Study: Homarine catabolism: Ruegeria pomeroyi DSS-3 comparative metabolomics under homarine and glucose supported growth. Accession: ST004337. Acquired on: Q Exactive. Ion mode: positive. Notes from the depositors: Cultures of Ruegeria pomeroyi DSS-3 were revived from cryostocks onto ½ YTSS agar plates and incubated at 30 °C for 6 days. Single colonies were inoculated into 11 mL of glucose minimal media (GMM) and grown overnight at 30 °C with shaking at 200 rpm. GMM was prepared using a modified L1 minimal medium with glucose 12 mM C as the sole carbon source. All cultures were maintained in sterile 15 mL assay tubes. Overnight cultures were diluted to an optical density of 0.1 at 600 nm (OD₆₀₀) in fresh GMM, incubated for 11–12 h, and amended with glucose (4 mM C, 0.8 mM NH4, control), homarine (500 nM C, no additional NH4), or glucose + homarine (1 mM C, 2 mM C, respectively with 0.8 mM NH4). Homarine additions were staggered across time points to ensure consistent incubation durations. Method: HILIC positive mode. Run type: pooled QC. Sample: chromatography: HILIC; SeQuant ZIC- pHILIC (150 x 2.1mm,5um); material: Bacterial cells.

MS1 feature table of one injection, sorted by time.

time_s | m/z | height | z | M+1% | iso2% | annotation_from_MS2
4 | 60.045 | 8.0e6 | 1 | 6 | 1 |
4 | 118.065 | 7.6e5 | - | - | - |
4 | 95.050 | 7.5e5 | - | - | - |
4 | 61.040 | 5.9e5 | - | - | - |
4 | 84.045 | 5.8e5 | - | - | - |
5 | 231.116 | 3.2e6 | 1 | 10 | 5 |
5 | 130.050 | 8.2e5 | - | - | - |
5 | 77.039 | 3.7e5 | 1 | 8 | - |
5 | 214.089 | 5.0e7 | 1 | 10 | 5 |
5 | 158.027 | 4.9e6 | 1 | 7 | 4 | Benzenesulfonamide, C6H7NO2S [M+H]+
5 | 141.000 | 1.4e6 | 1 | 7 | 5 |
5 | 212.074 | 4.0e5 | - | - | - |
5 | 71.061 | 2.3e5 | - | - | - |
5 | 105.045 | 2.1e5 | - | - | - |
5 | 219.047 | 2.0e5 | 1 | 15 | - |
6 | 84.056 | 4.4e6 | 1 | 3 | - |
6 | 179.093 | 3.0e6 | 1 | 8 | - | C8H11N4O+
6 | 126.066 | 1.2e6 | 1 | 7 | - |
6 | 100.063 | 9.9e5 | - | - | - |
6 | 81.045 | 5.1e5 | - | - | - |
6 | 91.055 | 5.0e5 | 1 | 9 | - |
6 | 72.069 | 4.4e5 | - | - | - |
6 | 371.101 | 2.4e5 | - | - | - |
6 | 101.060 | 2.3e5 | - | - | - |
6 | 85.040 | 2.6e6 | 1 | 3 | - |
6 | 124.087 | 2.1e6 | 1 | 6 | - | C6H10N3+
6 | 123.079 | 1.1e6 | - | - | - |
6 | 161.082 | 6.2e5 | - | - | - |
6 | 107.061 | 3.8e5 | - | - | - |
6 | 82.053 | 3.5e5 | - | - | - |
6 | 77.039 | 3.5e5 | 1 | 8 | - |
6 | 73.065 | 3.2e5 | - | - | - |
6 | 68.050 | 3.1e5 | - | - | - |
6 | 120.056 | 2.1e5 | - | - | - |
6 | 149.082 | 1.6e5 | - | - | - |
6 | 109.040 | 1.5e5 | - | - | - |
6 | 97.076 | 6.3e5 | - | - | - |
6 | 112.087 | 3.0e5 | - | - | - |
6 | 122.071 | 2.7e5 | - | - | - |
6 | 114.066 | 1.9e5 | - | - | - |
6 | 95.061 | 1.9e5 | - | - | - |
6 | 138.969 | 1.6e5 | - | - | - |
7 | 102.128 | 6.3e5 | - | - | - |
7 | 100.112 | 5.9e5 | - | - | - |
7 | 139.123 | 5.8e5 | - | - | - |
7 | 88.076 | 5.3e5 | - | - | - |
7 | 113.108 | 3.9e5 | - | - | - |
7 | 136.062 | 3.8e5 | - | - | - |
7 | 73.040 | 2.6e5 | - | - | - |
7 | 89.035 | 2.6e5 | - | - | - |
7 | 123.055 | 2.5e5 | - | - | - |
7 | 100.051 | 2.4e5 | - | - | - |
7 | 72.081 | 1.7e5 | - | - | - |
7 | 116.107 | 1.6e5 | - | - | - |
7 | 110.072 | 1.5e5 | - | - | - |
7 | 74.097 | 5.3e6 | - | - | - |
7 | 90.092 | 1.7e5 | - | - | - |
8 | 194.084 | 2.4e5 | - | - | - |
8 | 338.341 | 3.4e5 | 1 | 23 | - |
8 | 284.197 | 3.0e5 | 1 | 15 | - |
8 | 339.264 | 2.5e5 | - | - | - |
11 | 80.050 | 3.9e5 | - | - | - |
52 | 118.065 | 2.4e5 | - | - | - |
71 | 92.037 | 7.8e5 | - | - | - |
73 | 122.096 | 2.5e6 | - | - | - |
73 | 300.700 | 1.6e5 | - | - | - |
73 | 640.317 | 4.4e6 | - | - | - |
73 | 816.422 | 1.1e6 | 1 | 42 | 13 |
73 | 642.323 | 3.8e5 | - | - | - |
73 | 674.504 | 3.0e5 | - | - | - |
73 | 614.446 | 2.7e5 | - | - | - |
73 | 178.159 | 2.3e5 | 1 | 15 | - |
74 | 417.227 | 1.0e6 | 2 | 38 | - |
74 | 622.306 | 6.1e5 | - | - | - |
74 | 732.546 | 1.9e5 | 1 | 35 | - |
75 | 300.198 | 4.3e5 | - | - | - |
75 | 617.465 | 1.9e5 | 1 | 26 | - |
75 | 390.222 | 1.9e5 | 2 | 42 | - |
76 | 609.322 | 8.8e5 | 1 | 34 | 10 | C27H49N2O13+
76 | 762.412 | 2.2e5 | - | - | - |
76 | 568.295 | 7.9e7 | 1 | 29 | 6 |
76 | 641.320 | 1.5e6 | - | - | - |
76 | 524.270 | 1.2e6 | - | - | - |
76 | 616.462 | 5.1e5 | - | - | - |
76 | 556.406 | 4.4e5 | 1 | 31 | - |
76 | 584.291 | 2.4e5 | - | - | - |
76 | 484.347 | 2.1e5 | - | - | - |
76 | 623.308 | 2.0e5 | - | - | - |
77 | 571.304 | 8.0e5 | - | - | - |
77 | 573.251 | 4.3e5 | - | - | - |
77 | 83.061 | 2.1e6 | - | - | - |
77 | 586.270 | 1.4e6 | 1 | 30 | - | C24H44NO15+
77 | 558.421 | 7.8e5 | 1 | 31 | - | C27H56O10 [M+NH4]+
77 | 596.327 | 7.8e5 | 1 | 32 | - |
77 | 498.363 | 6.8e5 | 1 | 30 | - |
77 | 525.274 | 3.3e5 | - | - | - |
77 | 60.064 | 1.9e5 | - | - | - |
78 | 556.296 | 2.8e5 | - | - | - |
78 | 123.100 | 2.4e5 | - | - | - |
78 | 496.274 | 5.6e5 | - | - | - |
78 | 454.337 | 4.7e5 | - | - | - |
78 | 501.382 | 3.4e5 | - | - | - |
79 | 452.249 | 1.4e6 | - | - | - |
79 | 586.305 | 3.5e5 | - | - | - |
79 | 424.290 | 2.0e5 | - | - | - |
79 | 164.143 | 1.5e5 | - | - | - |
80 | 500.379 | 1.2e6 | - | - | - |
80 | 440.321 | 9.1e5 | - | - | - |
80 | 436.217 | 7.8e5 | - | - | - |
80 | 464.212 | 5.8e5 | - | - | - |
80 | 433.218 | 2.7e5 | - | - | - |
80 | 426.305 | 2.4e5 | - | - | - |
80 | 480.243 | 2.3e5 | - | - | - |
80 | 470.333 | 1.8e5 | - | - | - |
80 | 450.233 | 1.7e5 | - | - | - |
80 | 497.279 | 1.6e5 | - | - | - |
80 | 394.243 | 1.5e5 | 1 | 29 | - |
80 | 437.220 | 1.6e5 | - | - | - |
80 | 60.045 | 2.7e5 | - | - | - |
80 | 441.324 | 2.4e5 | - | - | - |
81 | 453.252 | 3.2e5 | - | - | - |
81 | 366.248 | 2.8e5 | - | - | - |
81 | 438.306 | 1.6e5 | - | - | - |
81 | 136.112 | 3.8e5 | - | - | - |
81 | 410.165 | 1.6e5 | - | - | - |
81 | 465.216 | 1.5e5 | - | - | - |
82 | 420.223 | 2.2e5 | - | - | - |
82 | 396.295 | 1.3e6 | 1 | 21 | 3 |
83 | 516.292 | 1.8e5 | - | - | - |
84 | 150.128 | 2.8e5 | 1 | 14 | - |
84 | 408.222 | 2.9e6 | - | - | - |
84 | 442.337 | 1.5e6 | 1 | 26 | 5 |
84 | 243.183 | 3.5e5 | 2 | 39 | - |
84 | 392.191 | 7.2e6 | 1 | 19 | 3 | C17H30NO9+
84 | 368.263 | 2.0e5 | - | - | - |
84 | 412.290 | 2.3e5 | - | - | - |
85 | 514.285 | 3.5e6 | 1 | 24 | - | C22H44NO12+
85 | 382.279 | 1.2e6 | - | - | - |
85 | 348.201 | 8.7e5 | 1 | 17 | - |
85 | 338.144 | 7.0e5 | - | - | - |
85 | 380.264 | 2.2e5 | - | - | - |
85 | 366.176 | 1.8e5 | - | - | - |
86 | 364.196 | 2.4e6 | - | - | - |
86 | 409.226 | 5.9e5 | - | - | - |
86 | 339.256 | 4.6e5 | - | - | - |
86 | 343.099 | 2.4e5 | 1 | 18 | - |
86 | 338.253 | 2.7e6 | - | - | - | C16H36NO6+
86 | 322.222 | 1.9e5 | - | - | - |
87 | 320.170 | 2.6e7 | 1 | 16 | 2 |
87 | 338.217 | 7.3e5 | 1 | 21 | - |
87 | 367.269 | 3.2e5 | - | - | - |
87 | 588.286 | 2.3e5 | 1 | 28 | - |
87 | 325.125 | 1.6e5 | - | - | - |
87 | 352.232 | 1.6e5 | - | - | - |
87 | 303.143 | 5.1e5 | - | - | - |
87 | 365.200 | 4.5e5 | - | - | - |
87 | 383.283 | 2.6e5 | - | - | - |
88 | 384.295 | 1.6e6 | - | - | - |
88 | 361.196 | 5.8e5 | 1 | 20 | - |
88 | 470.259 | 1.7e5 | - | - | - |
89 | 324.201 | 1.1e6 | - | - | - | C14H30NO7+
90 | 92.037 | 7.4e5 | 1 | 8 | - |
90 | 317.215 | 2.3e5 | - | - | - |
90 | 149.023 | 3.7e5 | - | - | - |
91 | 324.238 | 1.1e6 | 1 | 18 | - | C15H34NO6+
91 | 385.299 | 3.3e5 | - | - | - |
91 | 339.184 | 3.1e5 | 1 | 19 | - |
91 | 308.170 | 1.9e5 | - | - | - |
91 | 398.274 | 1.5e5 | - | - | - |
91 | 308.243 | 1.8e5 | - | - | - |
91 | 336.165 | 1.8e5 | - | - | - |
91 | 325.205 | 1.6e5 | - | - | - |
92 | 338.180 | 2.1e6 | - | - | - | C14H28NO8+
92 | 316.211 | 1.4e6 | - | - | - |
92 | 530.279 | 1.5e5 | - | - | - |
94 | 228.149 | 1.5e5 | 1 | 19 | - |
94 | 99.044 | 1.6e6 | - | - | - |
94 | 309.227 | 5.8e5 | 1 | 18 | - |
94 | 118.065 | 3.7e5 | - | - | - |
94 | 290.159 | 1.9e5 | - | - | - |
95 | 340.232 | 1.6e5 | - | - | - |
95 | 326.253 | 3.5e5 | - | - | - |
95 | 350.217 | 3.0e5 | - | - | - |
96 | 287.148 | 4.8e5 | - | - | - |
97 | 249.133 | 2.1e6 | 1 | 13 | - | C11H21O6+
97 | 322.186 | 5.6e5 | - | - | - |
97 | 294.154 | 3.5e5 | 1 | 13 | - |
97 | 251.185 | 3.1e5 | - | - | - |
97 | 230.175 | 2.6e5 | - | - | - |
97 | 199.180 | 1.6e5 | - | - | - |
97 | 267.163 | 4.3e5 | - | - | - |
97 | 244.191 | 2.5e5 | 1 | 17 | - |
97 | 294.191 | 1.8e5 | - | - | - |
99 | 163.133 | 5.4e5 | - | - | - |
99 | 228.196 | 2.6e5 | - | - | - |
99 | 226.180 | 1.6e5 | - | - | - |
99 | 220.146 | 4.0e5 | - | - | - |
100 | 266.159 | 3.4e6 | - | - | - |
100 | 460.275 | 1.8e5 | - | - | - |
100 | 352.160 | 1.6e5 | - | - | - |
